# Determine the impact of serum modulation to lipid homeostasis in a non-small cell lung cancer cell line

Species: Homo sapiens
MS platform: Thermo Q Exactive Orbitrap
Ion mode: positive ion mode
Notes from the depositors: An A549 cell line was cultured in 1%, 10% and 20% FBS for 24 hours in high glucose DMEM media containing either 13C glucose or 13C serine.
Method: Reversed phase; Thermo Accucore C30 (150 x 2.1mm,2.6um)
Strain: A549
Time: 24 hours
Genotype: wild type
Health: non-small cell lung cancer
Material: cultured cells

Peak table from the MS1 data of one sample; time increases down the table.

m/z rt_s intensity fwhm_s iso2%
730.648 1564 3.1e5 7 -
957.947 1564 1.3e5 9 -
947.914 1564 4.8e5 12 83
940.890 1564 3.4e5 10 -
951.927 1564 2.8e5 10 62
934.870 1565 2.6e5 11 -
971.922 1565 1.5e5 20 -
723.604 1567 2.7e5 7 40
987.904 1567 1.3e5 14 104
937.950 1568 1.2e5 9 -
694.640 1568 5.9e5 14 15
927.918 1568 4.1e5 9 -
919.892 1569 1.1e6 8 101
923.905 1569 8.0e5 8 75
917.885 1569 7.8e5 9 -
915.878 1569 5.7e5 8 -
929.925 1569 4.3e5 7 83
933.938 1569 2.7e5 9 81
914.814 1569 1.6e5 8 81
926.853 1569 1.1e5 9 -
906.848 1570 6.0e5 8 55
928.921 1570 2.8e5 9 -
913.942 1574 1.2e5 8 78
891.869 1574 4.4e5 7 -
897.889 1574 4.4e5 8 91
905.916 1574 3.6e5 7 72
893.876 1575 5.5e5 8 101
883.842 1575 4.9e5 7 69
901.903 1575 3.9e5 7 95
887.856 1575 2.1e5 8 -
909.929 1575 2.1e5 6 78
748.678 1575 1.9e5 13 -
885.788 1575 1.5e5 6 -
889.863 1576 2.8e5 8 -
322.077 1576 1.2e5 538 -
659.573 1580 1.8e5 6 -
744.665 1581 7.1e5 13 101
555.536 1582 1.3e5 542 -
680.633 1582 2.3e5 9 -
1063.935 1583 2.3e5 8 101
1060.925 1584 1.4e5 8 49
681.637 1584 1.2e5 9 -
789.852 1585 1.3e5 8 -
666.657 1585 1.4e5 433 -
777.642 1586 1.7e5 7 56
775.636 1586 1.5e5 8 -
706.649 1588 1.6e5 8 58
628.602 1593 1.6e5 8 -
1039.927 1596 2.3e5 9 76
1037.921 1598 2.0e5 10 -
877.881 1600 1.2e5 8 97
864.837 1601 2.1e5 8 -
867.848 1602 2.2e5 7 51
680.632 1605 3.0e5 8 -
994.936 1605 2.4e5 11 -
1333.321 1605 1.5e5 5 41
989.919 1606 4.6e5 11 105
987.913 1606 1.8e5 12 -
995.940 1607 2.3e5 12 61
841.832 1607 1.6e5 8 -
849.858 1607 1.2e5 6 -
851.864 1607 1.2e5 7 105
1326.278 1607 1.1e6 6 51
993.933 1607 3.6e5 13 -
1331.231 1607 2.2e5 6 42
999.953 1607 1.3e5 19 104
986.909 1608 2.3e5 12 -
677.662 1608 2.3e5 12 -
696.666 1608 1.9e5 4 -
838.821 1608 1.6e5 8 -
668.727 1608 1.4e5 28 -
855.878 1608 1.2e5 5 -
971.931 1609 4.2e5 9 -
676.660 1609 2.7e5 8 -
674.653 1609 2.1e5 7 -
682.680 1609 2.1e5 8 -
1293.216 1609 1.4e5 5 -
977.951 1609 3.7e5 11 66
1329.266 1609 2.1e5 7 -
1003.966 1609 1.2e5 13 -
982.968 1609 1.2e5 12 -
1324.188 1610 7.6e5 7 60
963.904 1610 5.5e5 10 93
973.938 1610 4.4e5 9 90
678.666 1610 4.2e5 8 81
689.562 1610 2.4e5 9 -
988.943 1610 1.4e5 9 -
1303.206 1610 1.2e5 4 -
967.918 1610 4.7e5 10 86
960.894 1610 2.9e5 12 63
672.646 1610 2.6e5 8 -
983.971 1610 1.3e5 10 -
972.934 1611 2.8e5 8 -
981.964 1611 2.0e5 9 -
980.961 1611 1.3e5 12 -
1345.248 1611 2.2e5 6 -
588.316 1611 1.1e5 269 -
496.275 1612 1.1e5 608 -
694.649 1613 1.1e6 8 44
1017.942 1614 1.2e5 18 -
